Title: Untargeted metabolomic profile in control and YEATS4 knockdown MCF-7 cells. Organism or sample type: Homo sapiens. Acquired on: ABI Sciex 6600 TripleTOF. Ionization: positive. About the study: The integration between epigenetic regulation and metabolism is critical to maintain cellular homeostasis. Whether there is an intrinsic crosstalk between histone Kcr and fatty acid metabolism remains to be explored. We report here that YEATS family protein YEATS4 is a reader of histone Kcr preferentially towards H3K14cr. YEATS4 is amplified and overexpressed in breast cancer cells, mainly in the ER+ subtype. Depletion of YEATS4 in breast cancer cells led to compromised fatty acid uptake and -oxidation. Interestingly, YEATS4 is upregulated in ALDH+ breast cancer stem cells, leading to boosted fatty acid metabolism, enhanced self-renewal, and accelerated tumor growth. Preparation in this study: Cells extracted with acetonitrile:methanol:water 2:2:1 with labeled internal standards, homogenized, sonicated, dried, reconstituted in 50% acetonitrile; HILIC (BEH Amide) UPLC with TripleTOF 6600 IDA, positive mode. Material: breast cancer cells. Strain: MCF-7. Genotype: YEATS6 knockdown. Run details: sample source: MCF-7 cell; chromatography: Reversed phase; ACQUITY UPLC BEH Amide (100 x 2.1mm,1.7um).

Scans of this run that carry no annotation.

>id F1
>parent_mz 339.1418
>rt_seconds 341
# mass/charge  INTENSITY
119.8919  3.9
120.0012  7.8
123.0859  3.9
124.8651  3.9
155.0768  3.9
175.9847  3.9
181.0695  3.9
185.0665  11.7
195.0768  7.8
252.1115  11.7
282.1129  33.1
295.1485  7.8
309.1229  28.7
339.1380  100.0
//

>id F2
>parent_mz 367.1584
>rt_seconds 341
# mass/charge  INTENSITY
70.0655  3.4
81.0452  3.4
118.0661  3.4
120.0058  3.4
122.0745  44.8
128.9544  29.1
176.1506  5.1
182.0694  17.4
184.0908  3.4
210.0640  32.4
228.0759  100.0
235.0194  3.4
244.1598  3.4
246.0828  15.9
//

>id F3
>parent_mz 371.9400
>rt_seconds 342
# mass/charge  INTENSITY
70.0667  3.8
128.9576  100.0
210.0579  3.8
228.0780  11.5
234.9290  7.6
257.1369  3.8
274.9244  7.6
//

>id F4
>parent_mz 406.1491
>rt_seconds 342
# mass/charge  INTENSITY
41.9613  3.7
116.0727  7.5
120.0073  7.5
126.0599  7.5
128.9592  14.9
132.0028  3.7
146.0622  3.7
147.0813  3.7
172.9977  3.7
196.2170  3.7
196.9579  3.7
223.0777  7.5
388.1371  11.2
406.1443  100.0
//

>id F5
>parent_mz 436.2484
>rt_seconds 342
# mass/charge  INTENSITY
120.0843  14.6
128.9560  22.5
234.9247  8.2
245.1402  8.2
262.1620  8.2
272.1515  13.7
287.1537  27.2
289.1743  8.2
304.1837  22.3
329.9666  19.6
362.6970  8.2
401.2171  8.2
406.1443  11.0
436.2453  100.0
//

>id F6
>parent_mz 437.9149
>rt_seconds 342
# mass/charge  INTENSITY
53.0283  7.8
62.9841  7.8
68.9454  7.8
89.1110  7.8
118.9980  7.8
120.0042  7.8
128.9592  77.6
173.0347  7.8
234.9290  23.3
287.9544  38.9
305.9633  15.6
340.8950  100.0
393.9147  15.6
436.2483  38.9
//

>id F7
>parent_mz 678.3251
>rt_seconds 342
# mass/charge  INTENSITY
82.0516  0.9
120.0073  0.9
128.9560  0.9
148.8867  0.9
155.0085  0.9
164.0156  0.9
226.9969  0.9
340.9028  1.7
492.3605  1.7
634.3672  1.7
636.2978  1.7
648.3150  1.7
660.3290  1.7
678.3226  100.0
//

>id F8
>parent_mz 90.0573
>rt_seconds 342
# mass/charge  INTENSITY
44.0515  100.0
//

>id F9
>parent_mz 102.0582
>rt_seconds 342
# mass/charge  INTENSITY
41.0388  53.3
42.0360  54.1
43.0554  23.4
43.9266  5.0
44.0496  5.9
45.0448  5.9
46.0111  5.9
56.0503  87.7
57.0426  5.9
58.0651  100.0
59.0718  11.7
61.0123  5.9
67.0576  5.9
73.9989  5.9
//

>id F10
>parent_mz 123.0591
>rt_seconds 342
# mass/charge  INTENSITY
40.0162  2.7
41.0253  21.3
41.9104  2.7
42.0351  100.0
43.0378  5.3
51.0253  2.7
53.0385  8.0
78.0347  21.6
80.0513  65.7
81.0465  5.3
82.0529  5.3
96.0467  5.3
106.0282  5.3
123.0625  8.0
//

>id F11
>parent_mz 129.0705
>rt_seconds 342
# mass/charge  INTENSITY
56.0503  23.5
61.9744  4.6
66.0338  6.1
83.0629  100.0
84.9655  8.1
//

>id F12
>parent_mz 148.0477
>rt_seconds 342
# mass/charge  INTENSITY
44.9797  6.9
46.9953  20.6
56.0524  2.4
62.9808  14.5
74.0073  100.0
83.0616  19.4
87.0141  2.4
88.0225  12.9
102.0022  14.5
120.0150  4.4
//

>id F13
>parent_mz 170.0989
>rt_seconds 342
# mass/charge  INTENSITY
56.0503  10.0
68.0521  7.7
81.0465  8.6
83.0629  62.4
93.0473  2.3
95.0631  2.8
96.0701  24.7
97.0769  13.4
107.0640  3.1
109.0786  15.9
124.0905  100.0
125.0740  3.4
//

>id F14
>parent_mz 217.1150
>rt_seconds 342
# mass/charge  INTENSITY
45.0259  5.0
56.0493  14.9
67.0461  5.0
68.0510  10.0
81.0477  19.9
83.0655  29.2
96.0701  30.8
97.0797  14.9
101.0605  10.0
107.0640  14.9
109.0816  19.9
120.0058  14.9
124.0921  100.0
127.0749  14.9
//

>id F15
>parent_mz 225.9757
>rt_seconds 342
# mass/charge  INTENSITY
68.0440  5.1
77.0385  5.1
79.0560  10.3
83.0540  5.1
84.9629  10.3
97.0838  5.1
100.8685  5.1
107.0596  5.1
108.0785  5.1
112.9581  5.1
117.9913  10.3
128.9544  100.0
141.9841  10.3
183.0721  10.3
//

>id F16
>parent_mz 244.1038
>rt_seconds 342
# mass/charge  INTENSITY
44.0496  5.1
57.0575  3.4
70.0667  11.2
72.0844  100.0
84.0495  3.4
116.0742  5.1
128.9544  3.4
226.1253  3.4
//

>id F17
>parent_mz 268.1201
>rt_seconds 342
# mass/charge  INTENSITY
43.0295  5.0
44.0030  5.0
72.0844  10.0
81.0503  10.0
82.0465  10.0
119.0010  10.0
122.0730  100.0
123.0750  89.1
124.0842  10.0
136.0687  31.7
141.9891  48.4
146.0503  29.0
147.0541  15.0
223.9854  30.2
//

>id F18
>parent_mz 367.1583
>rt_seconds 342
# mass/charge  INTENSITY
42.0342  2.4
81.0477  4.8
122.0730  43.7
128.9544  6.0
136.0638  2.4
176.1525  2.4
182.0656  9.4
190.0920  2.4
210.0620  24.0
228.0759  100.0
244.1774  2.4
246.0894  31.8
//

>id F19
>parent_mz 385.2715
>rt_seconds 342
# mass/charge  INTENSITY
112.0950  34.6
122.0761  51.8
128.9576  34.6
157.1100  86.4
175.1281  51.8
220.9815  69.1
228.0823  100.0
229.1702  51.8
246.0939  51.8
254.1798  34.6
255.1576  34.6
272.1793  34.6
326.2169  34.6
367.2478  34.6
//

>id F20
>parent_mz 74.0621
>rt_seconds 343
# mass/charge  INTENSITY
40.0661  42.8
40.9156  42.8
42.0361  50.0
43.9033  42.8
46.0436  42.8
49.0650  42.8
49.9649  50.0
50.9120  42.8
53.3215  42.8
54.6556  42.8
55.0053  42.8
55.4523  42.8
56.0514  100.0
57.0268  50.0
//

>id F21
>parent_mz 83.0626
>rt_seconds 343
# mass/charge  INTENSITY
40.0056  3.8
41.0164  3.8
42.0343  100.0
42.9163  3.2
43.0425  7.5
50.9582  3.2
54.0381  3.2
56.0546  11.3
57.9293  3.2
58.0791  3.2
59.0190  3.8
61.0717  3.2
66.0362  15.1
83.0656  7.5
//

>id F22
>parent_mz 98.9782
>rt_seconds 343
# mass/charge  INTENSITY
41.0254  22.0
42.0352  100.0
43.0296  22.0
43.9946  11.0
48.9823  9.4
54.9855  55.0
56.0514  11.0
56.9674  33.0
71.9533  33.0
79.0549  11.0
80.9770  22.0
82.0670  22.0
95.9449  11.0
98.9792  22.0
//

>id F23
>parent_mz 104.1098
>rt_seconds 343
# mass/charge  INTENSITY
41.0398  2.2
42.0261  2.5
43.0407  2.5
44.0497  34.6
45.0345  62.9
46.0664  2.2
48.0397  2.5
56.0357  2.5
58.0673  91.4
59.0751  12.7
59.8978  2.5
60.0818  100.0
88.0780  2.5
104.1096  13.9
//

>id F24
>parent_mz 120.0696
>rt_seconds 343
# mass/charge  INTENSITY
46.0312  2.0
56.0514  100.0
57.0353  19.3
58.0663  15.6
59.0751  5.6
74.0619  30.5
102.0933  13.5
//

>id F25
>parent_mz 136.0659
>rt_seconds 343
# mass/charge  INTENSITY
54.0009  7.8
55.0324  7.8
56.0514  44.0
57.0332  11.8
58.0673  7.8
65.0384  7.8
67.0312  11.8
74.0619  19.6
91.0573  7.8
92.0281  19.6
102.0947  19.6
109.0157  15.7
119.0380  100.0
136.0640  43.6
//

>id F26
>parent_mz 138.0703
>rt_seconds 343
# mass/charge  INTENSITY
50.9120  25.0
56.0378  25.0
65.0418  25.0
76.0820  25.0
77.0312  25.0
82.0492  25.0
92.0240  25.0
95.0591  25.0
96.0606  100.0
109.0597  25.0
110.0748  25.0
111.8706  25.0
114.0738  25.0
119.0411  75.0
//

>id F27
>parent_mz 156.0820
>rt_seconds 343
# mass/charge  INTENSITY
56.0514  5.9
68.0499  4.5
69.0459  8.8
81.0466  4.3
82.0543  7.3
83.0618  28.4
93.0474  20.5
95.0632  2.9
96.0579  100.0
97.0660  2.3
110.0733  39.4
138.0697  4.7
//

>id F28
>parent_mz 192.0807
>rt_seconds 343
# mass/charge  INTENSITY
54.0392  32.8
56.0504  16.4
58.0663  32.8
59.0524  16.4
60.0360  16.4
69.0483  32.8
82.0683  32.8
83.0592  32.8
93.0447  32.8
96.0579  100.0
100.0727  32.8
102.0947  32.8
110.0733  98.4
147.0577  32.8
//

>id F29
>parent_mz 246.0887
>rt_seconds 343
# mass/charge  INTENSITY
43.0564  2.5
62.9820  56.7
70.0656  42.9
70.9696  2.5
73.0855  2.5
85.0304  2.5
86.0091  2.5
88.0424  5.0
90.0502  2.5
120.0060  100.0
164.0302  53.9
182.0735  10.0
210.0643  7.5
228.0890  5.0
//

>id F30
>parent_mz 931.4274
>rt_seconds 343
# mass/charge  INTENSITY
68.9000  1.4
120.0121  2.8
123.8341  1.4
164.0356  2.8
182.0697  2.8
185.7921  1.4
205.8873  1.4
225.1314  1.4
244.8194  1.4
280.1129  1.4
296.7882  1.4
301.1719  1.4
928.5128  2.8
931.4357  100.0
//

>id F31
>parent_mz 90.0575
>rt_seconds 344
# mass/charge  INTENSITY
43.0195  6.3
44.0506  100.0
44.9977  5.0
//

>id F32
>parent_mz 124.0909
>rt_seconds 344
# mass/charge  INTENSITY
42.0343  100.0
44.0497  2.6
56.0536  5.1
81.0504  2.6
82.0556  3.5
83.0605  3.5
95.0646  2.6
96.0689  2.6
124.0938  2.6
//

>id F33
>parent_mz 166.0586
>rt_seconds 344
# mass/charge  INTENSITY
46.0293  5.3
46.9934  3.2
56.0515  94.1
58.0652  3.2
62.9932  3.2
65.0090  5.3
74.0256  100.0
75.0290  8.9
84.0458  6.7
102.0564  14.5
103.0583  5.3
120.0845  8.8
121.0320  5.3
149.0310  5.4
//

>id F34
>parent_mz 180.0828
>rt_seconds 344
# mass/charge  INTENSITY
41.0380  25.0
45.0345  100.0
54.9011  25.0
56.0504  75.0
56.9663  50.0
65.0316  25.0
74.0232  100.0
75.0265  25.0
78.9550  25.0
81.0340  25.0
84.0522  25.0
85.9765  25.0
110.0763  75.0
145.0705  50.0
//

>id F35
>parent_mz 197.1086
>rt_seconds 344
# mass/charge  INTENSITY
56.0504  2.1
68.0511  8.5
83.0618  12.8
93.0474  6.5
95.0632  79.7
99.0589  2.1
110.0748  100.0
134.0763  2.1
152.0867  2.6
//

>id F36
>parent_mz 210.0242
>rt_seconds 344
# mass/charge  INTENSITY
41.0380  28.5
45.0449  14.2
53.9390  14.2
56.9716  14.2
59.0524  28.5
68.0546  28.5
95.0619  82.4
106.0877  28.5
110.0718  100.0
117.9992  28.5
118.9966  42.7
146.0318  28.5
177.9930  28.5
192.1167  28.5
//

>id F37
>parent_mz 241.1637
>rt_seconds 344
# mass/charge  INTENSITY
40.9507  2.2
43.9099  2.2
55.0553  2.2
58.0684  19.7
58.9812  2.2
70.0680  6.7
84.0819  20.2
98.1031  4.5
98.9778  68.3
128.1133  8.9
168.1051  4.5
196.1051  15.3
223.9879  6.7
241.1653  100.0
//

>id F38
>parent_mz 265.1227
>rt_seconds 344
# mass/charge  INTENSITY
81.0466  8.2
122.0747  100.0
144.0533  16.7
//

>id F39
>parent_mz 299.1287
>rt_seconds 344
# mass/charge  INTENSITY
81.0479  6.3
122.0747  100.0
123.0814  2.5
144.0516  14.5
183.0743  2.0
//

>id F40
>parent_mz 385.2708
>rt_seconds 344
# mass/charge  INTENSITY
60.0556  15.7
70.0668  89.6
112.0892  31.3
128.9562  62.7
157.1138  31.3
175.1247  62.7
229.1643  31.3
237.1403  31.3
254.1623  31.3
272.1983  47.0
303.3735  31.3
349.2469  62.7
368.2456  62.7
385.2719  100.0
//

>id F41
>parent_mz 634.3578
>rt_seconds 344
# mass/charge  INTENSITY
237.1425  0.5
398.2282  0.7
452.2469  0.5
617.3485  0.5
632.4230  0.5
634.3613  100.0
//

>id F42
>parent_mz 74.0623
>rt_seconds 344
# mass/charge  INTENSITY
40.0554  85.7
41.0272  100.0
42.0361  85.7
43.0186  100.0
44.0357  85.7
45.0383  100.0
48.0280  85.7
53.9968  100.0
55.8769  100.0
56.0536  100.0
57.0395  100.0
60.1984  100.0
70.2693  100.0
71.4868  100.0
//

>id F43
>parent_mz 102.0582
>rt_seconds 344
# mass/charge  INTENSITY
41.0398  23.2
42.0370  23.2
43.0554  23.2
45.9054  4.6
46.0283  9.3
47.0127  4.0
49.9798  4.0
52.0342  4.0
53.9999  4.6
54.9990  4.0
56.0515  98.4
57.0321  4.6
58.0652  100.0
59.0740  9.3
//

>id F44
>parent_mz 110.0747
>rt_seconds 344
# mass/charge  INTENSITY
41.0290  25.0
42.0352  21.4
44.0515  21.4
45.0732  21.4
46.0378  21.4
47.9063  21.4
55.0459  25.0
56.0504  75.0
58.0652  50.0
62.0232  25.0
66.0339  25.0
81.0441  25.0
83.0644  100.0
93.0461  25.0
//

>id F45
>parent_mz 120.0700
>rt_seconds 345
# mass/charge  INTENSITY
46.0293  3.0
56.0504  100.0
57.0353  13.6
58.0663  7.3
59.0751  3.4
74.0631  16.8
102.0933  6.9
//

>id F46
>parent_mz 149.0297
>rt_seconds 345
# mass/charge  INTENSITY
44.9798  10.8
46.9983  21.7
56.0504  75.0
57.0353  16.3
58.0727  10.8
59.0762  10.8
62.9898  10.8
65.0396  100.0
74.0099  79.7
75.0107  94.2
84.0445  10.8
89.0289  16.3
102.0947  21.7
121.0289  16.3
//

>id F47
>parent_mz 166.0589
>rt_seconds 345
# mass/charge  INTENSITY
44.0525  3.1
46.0302  7.3
56.0504  100.0
57.0342  5.2
58.0684  3.1
65.0056  5.2
74.0256  92.1
75.0290  10.1
84.0445  4.2
85.0304  4.2
102.0549  9.0
103.0583  6.7
120.0860  10.1
149.0345  3.1
//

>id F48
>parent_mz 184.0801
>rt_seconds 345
# mass/charge  INTENSITY
45.0354  9.2
56.0525  7.9
60.0840  18.1
71.0750  23.6
74.0268  6.3
80.9745  4.7
83.0003  6.3
86.0977  97.4
98.9876  57.0
104.1125  6.3
111.0057  7.9
125.0051  100.0
166.0686  4.7
184.0797  6.3
//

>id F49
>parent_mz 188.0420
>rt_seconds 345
# mass/charge  INTENSITY
44.0152  20.0
58.0663  20.0
60.0818  20.0
69.0319  40.0
71.0715  40.0
72.0833  100.0
79.0199  40.0
84.0484  40.0
85.0304  40.0
86.1016  40.0
97.0175  80.0
98.9862  40.0
100.0784  40.0
125.0020  40.0
//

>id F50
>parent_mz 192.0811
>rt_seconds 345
# mass/charge  INTENSITY
42.0343  50.0
43.0186  50.0
56.0472  100.0
57.0342  50.0
59.0740  100.0
72.0809  100.0
81.0732  50.0
82.0670  50.0
84.0484  50.0
89.0276  50.0
100.0756  100.0
102.0961  100.0
119.0840  50.0
130.0341  50.0
//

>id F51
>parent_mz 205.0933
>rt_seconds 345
# mass/charge  INTENSITY
43.0517  7.0
56.0494  7.0
62.9809  14.0
70.0668  100.0
71.0490  7.0
74.0329  7.0
81.0352  7.0
82.0670  7.0
84.0832  14.0
85.0499  14.0
115.0893  14.0
116.0759  14.0
118.0694  21.0
162.1297  14.0
//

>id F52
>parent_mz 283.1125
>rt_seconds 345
# mass/charge  INTENSITY
81.0466  40.6
105.9676  13.5
109.0333  13.5
110.0733  13.5
122.0747  54.2
123.0846  27.1
144.0533  40.6
151.0537  27.1
152.0381  27.1
155.0473  100.0
169.0649  27.1
218.8000  27.1
238.0957  27.1
266.0817  27.1
//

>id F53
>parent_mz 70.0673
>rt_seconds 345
# mass/charge  INTENSITY
41.0424  100.0
42.0351  42.8
42.3153  50.0
43.0111  42.8
45.0580  42.8
46.0340  42.8
46.4794  50.0
46.5877  50.0
48.1810  50.0
48.9852  42.8
59.3941  50.0
62.3345  50.0
67.0645  50.0
70.0679  100.0
//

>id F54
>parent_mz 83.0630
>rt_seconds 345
# mass/charge  INTENSITY
40.0189  3.5
42.0342  100.0
43.0416  7.0
48.9606  3.0
50.0165  3.0
50.9772  3.0
52.0028  3.0
54.0360  10.6
54.9177  3.0
56.0535  23.0
57.0597  3.5
66.0327  7.0
71.9711  3.5
83.0643  7.0
//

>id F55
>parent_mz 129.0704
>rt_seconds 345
# mass/charge  INTENSITY
56.0503  24.5
66.0350  9.2
83.0630  100.0
//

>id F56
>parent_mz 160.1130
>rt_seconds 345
# mass/charge  INTENSITY
43.0213  5.1
55.0552  42.1
56.0514  27.6
59.0513  10.2
60.0588  7.6
62.9819  10.2
66.0396  5.1
68.0510  5.1
70.0679  5.1
72.0808  7.6
82.0695  5.1
83.0630  100.0
100.0783  52.7
101.0606  7.6
//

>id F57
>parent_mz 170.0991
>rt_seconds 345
# mass/charge  INTENSITY
56.0503  10.1
68.0510  7.5
81.0478  11.5
83.0630  49.8
93.0460  2.2
95.0631  4.3
96.0715  26.8
97.0797  12.3
107.0626  3.1
109.0772  14.6
124.0906  100.0
125.0741  3.7
//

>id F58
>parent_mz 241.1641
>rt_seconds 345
# mass/charge  INTENSITY
54.9864  3.2
58.0662  24.4
60.0817  3.2
70.0656  8.0
84.0831  23.0
86.0963  6.4
98.1002  8.0
98.9777  58.6
104.1109  18.0
128.1084  8.4
166.0685  14.4
196.1089  6.4
223.9876  4.8
241.1629  100.0
//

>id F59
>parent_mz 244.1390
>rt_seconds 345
# mass/charge  INTENSITY
70.0679  100.0
72.0820  3.3
84.0470  8.8
130.0548  16.1
147.0814  8.8
//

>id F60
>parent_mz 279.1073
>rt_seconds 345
# mass/charge  INTENSITY
57.0713  10.2
65.0395  2.4
70.0656  7.5
84.0444  7.5
98.9777  2.4
104.0622  2.4
122.0762  3.2
130.0516  3.2
133.0335  4.1
149.0274  100.0
150.0638  2.4
168.0666  2.4
201.0579  13.2
279.1068  22.1
//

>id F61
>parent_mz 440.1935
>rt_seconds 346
# mass/charge  INTENSITY
128.9640  2.0
164.0337  4.1
174.9497  4.1
203.0616  4.1
252.1094  4.1
321.1376  4.1
339.1382  6.1
365.1154  4.1
366.1661  4.1
383.1668  6.1
396.1691  30.0
410.1792  4.1
422.1831  6.1
440.1878  100.0
//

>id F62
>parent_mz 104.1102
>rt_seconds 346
# mass/charge  INTENSITY
40.0340  3.1
41.0424  3.1
42.0360  7.3
43.0231  3.6
44.0505  19.6
45.0354  36.3
47.0310  3.1
50.9360  3.1
56.0524  3.6
58.0662  83.3
59.0761  10.9
60.0839  100.0
80.8694  3.6
104.1109  19.4
//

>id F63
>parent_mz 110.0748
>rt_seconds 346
# mass/charge  INTENSITY
45.0571  15.4
47.9296  15.4
49.0481  15.4
56.0514  100.0
56.9228  15.4
58.0715  30.8
60.0817  30.8
66.0361  15.4
81.0503  15.4
82.0529  30.8
83.0668  30.8
88.9466  15.4
90.0648  15.4
93.0486  46.1
//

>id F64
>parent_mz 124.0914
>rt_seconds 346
# mass/charge  INTENSITY
42.0351  100.0
56.0503  5.1
81.0490  2.4
83.0629  2.4
95.0631  2.4
//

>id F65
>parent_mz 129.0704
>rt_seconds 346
# mass/charge  INTENSITY
56.0503  22.2
66.0361  8.0
83.0629  100.0
//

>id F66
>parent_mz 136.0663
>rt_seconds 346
# mass/charge  INTENSITY
56.0524  5.7
65.0145  3.8
66.0395  3.8
67.0311  3.8
77.0422  3.8
83.0617  56.8
91.0544  5.7
92.0266  14.7
94.0423  5.7
109.0596  3.8
119.0378  100.0
129.0693  3.8
136.0638  30.7
//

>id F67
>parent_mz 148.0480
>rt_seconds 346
# mass/charge  INTENSITY
44.9797  4.1
46.9963  20.7
74.0074  100.0
88.0225  6.4
102.0051  5.9
120.0135  3.0
//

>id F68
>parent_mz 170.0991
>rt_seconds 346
# mass/charge  INTENSITY
56.0503  6.9
68.0510  6.2
81.0465  10.0
83.0629  43.6
95.0631  3.3
96.0701  23.6
97.0783  10.9
109.0772  9.3
124.0905  100.0
125.0756  2.2
//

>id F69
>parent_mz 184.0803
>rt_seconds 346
# mass/charge  INTENSITY
45.0325  20.3
56.0514  6.6
60.0817  31.0
71.0726  32.5
81.0477  11.6
83.0629  28.3
86.0989  100.0
96.0701  7.3
97.0769  13.8
98.9860  54.1
104.1109  6.6
109.0801  6.6
124.0905  79.5
125.0018  78.6
//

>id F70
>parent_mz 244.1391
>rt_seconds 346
# mass/charge  INTENSITY
70.0679  100.0
72.0844  2.0
84.0470  9.7
115.0906  2.0
130.0531  13.0
147.0797  10.6
//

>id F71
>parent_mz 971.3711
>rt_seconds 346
# mass/charge  INTENSITY
185.0416  0.8
203.0575  0.8
239.7898  0.8
365.1099  1.2
918.3984  0.8
971.3691  100.0
//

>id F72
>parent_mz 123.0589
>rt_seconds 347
# mass/charge  INTENSITY
41.0290  13.4
42.0361  100.0
51.0245  8.9
53.0438  13.4
78.0349  32.1
80.0540  96.5
81.0530  4.5
82.0480  8.9
94.0697  4.5
96.0263  4.5
106.0386  4.5
107.1166  4.5
118.0924  8.9
123.0597  17.8
//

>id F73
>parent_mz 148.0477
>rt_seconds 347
# mass/charge  INTENSITY
44.9808  5.6
46.9964  19.1
74.0087  100.0
85.0473  2.5
88.0241  7.5
102.0053  6.4
120.0153  3.0
//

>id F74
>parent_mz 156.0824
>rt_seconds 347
# mass/charge  INTENSITY
56.0515  7.1
68.0500  3.5
69.0343  5.4
70.0680  10.3
74.0075  11.0
81.0467  11.3
82.0556  15.5
83.0606  49.8
87.0497  3.1
93.0475  43.1
95.0647  9.8
96.0566  15.1
110.0749  100.0
138.0946  7.6
//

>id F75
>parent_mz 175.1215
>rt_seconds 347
# mass/charge  INTENSITY
60.0579  5.2
70.0669  100.0
112.0759  2.1
116.0760  2.5
//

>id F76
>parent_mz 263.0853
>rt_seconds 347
# mass/charge  INTENSITY
45.9388  9.2
60.0579  9.2
70.0669  100.0
71.0514  9.2
81.9729  9.2
84.0845  9.2
86.0978  45.8
87.9661  9.2
94.9400  9.2
100.0194  9.2
104.9978  18.3
112.0789  9.2
116.0836  9.2
204.0103  79.1
//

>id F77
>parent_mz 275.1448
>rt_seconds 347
# mass/charge  INTENSITY
56.0515  7.1
62.9843  7.1
83.0631  20.9
84.0459  92.8
101.0721  14.2
102.0607  10.7
124.0423  7.1
128.9579  100.0
129.0680  20.2
130.0518  53.3
147.0783  10.7
240.1104  10.7
241.0935  14.2
257.1353  10.7
//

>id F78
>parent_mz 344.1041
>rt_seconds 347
# mass/charge  INTENSITY
70.0680  9.9
86.1004  4.0
89.0622  4.0
98.9876  9.9
128.9579  6.0
197.0412  9.9
217.9777  7.9
225.0789  6.0
241.0739  7.9
269.0751  29.9
280.0873  7.9
298.1022  9.9
326.0883  45.1
344.1080  100.0
//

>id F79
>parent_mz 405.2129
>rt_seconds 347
# mass/charge  INTENSITY
41.9241  2.1
74.0632  4.1
81.0707  2.1
83.0401  2.1
86.0991  10.3
101.0777  4.1
121.8669  2.1
134.0471  6.2
187.1490  100.0
191.0761  6.2
215.1485  6.2
326.0984  4.1
343.1779  4.1
344.0950  8.2
//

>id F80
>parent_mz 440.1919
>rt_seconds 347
# mass/charge  INTENSITY
67.0762  1.6
110.0778  1.6
114.0244  1.6
128.9659  1.6
148.8082  1.6
187.1510  3.2
237.1405  3.2
277.0240  3.2
294.1312  3.2
378.1580  3.2
383.1648  4.8
396.1643  34.9
410.1857  3.2
440.1916  100.0
//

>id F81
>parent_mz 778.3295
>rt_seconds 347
# mass/charge  INTENSITY
363.2388  0.9
396.1699  1.4
440.1887  3.2
691.3103  0.9
775.9282  0.9
778.3298  100.0
//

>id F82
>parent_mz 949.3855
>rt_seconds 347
# mass/charge  INTENSITY
778.3259  4.1
946.4225  0.5
949.3908  100.0
//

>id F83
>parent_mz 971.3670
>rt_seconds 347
# mass/charge  INTENSITY
789.3506  0.7
949.3994  23.0
971.3714  100.0
//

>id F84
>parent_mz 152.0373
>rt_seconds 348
# mass/charge  INTENSITY
42.0342  12.1
53.0365  6.1
55.0145  6.1
56.0503  30.3
63.0087  6.1
70.0667  6.1
78.0334  6.1
79.0585  12.1
80.0462  6.1
84.0469  100.0
85.0277  12.1
106.0687  12.1
107.0741  24.3
134.0663  12.1
//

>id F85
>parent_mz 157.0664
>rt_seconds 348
# mass/charge  INTENSITY
56.0524  18.8
70.0655  37.5
71.0713  37.5
73.1021  18.8
74.9412  37.5
82.0592  56.2
83.0629  93.8
84.0663  56.2
85.0691  18.8
93.0486  37.5
94.0518  37.5
96.0577  37.5
110.0760  37.5
111.0751  100.0
//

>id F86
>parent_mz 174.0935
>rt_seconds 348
# mass/charge  INTENSITY
41.0406  9.7
45.0448  9.7
56.0513  19.4
68.0498  31.7
70.0655  14.6
72.9616  9.7
83.0629  14.6
84.0469  100.0
85.0277  9.7
96.0467  14.6
98.9734  9.7
111.0691  9.7
114.0571  9.7
130.0563  19.4
//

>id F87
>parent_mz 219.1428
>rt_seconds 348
# mass/charge  INTENSITY
56.0503  2.1
84.0830  100.0
85.0678  2.1
129.1060  6.0
130.0899  5.9
//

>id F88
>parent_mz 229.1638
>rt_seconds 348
# mass/charge  INTENSITY
58.0661  15.3
59.0728  2.6
60.0817  19.4
68.0509  4.8
70.0667  100.0
84.0869  2.1
96.0825  3.3
114.0571  11.3
116.0726  2.1
124.0779  10.1
126.0977  2.1
142.0896  74.3
170.0876  4.0
229.1638  59.3
//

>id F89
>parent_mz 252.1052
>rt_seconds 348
# mass/charge  INTENSITY
43.0194  7.5
56.0534  7.5
58.0694  7.5
59.0491  7.5
60.0817  15.1
70.0667  77.8
89.9461  7.5
114.0616  15.1
137.0804  15.1
142.0930  53.0
179.0912  15.1
196.9677  15.1
229.1659  100.0
235.1681  15.1
//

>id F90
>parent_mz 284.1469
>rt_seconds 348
# mass/charge  INTENSITY
45.0344  6.0
61.0759  6.0
70.0678  80.3
73.0217  6.0
83.0642  6.0
84.0443  6.0
93.0500  6.0
110.0760  100.0
116.0757  12.0
124.0122  17.9
156.0812  12.0
187.1139  17.9
231.1637  12.0
281.0305  12.0
//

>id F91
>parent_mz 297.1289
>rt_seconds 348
# mass/charge  INTENSITY
54.0029  25.0
83.0693  25.0
91.0611  25.0
110.0746  25.0
116.0863  25.0
119.0501  50.0
123.0625  25.0
128.9591  100.0
136.0818  50.0
141.1130  25.0
149.0290  25.0
149.9982  25.0
151.0534  50.0
169.0645  50.0
//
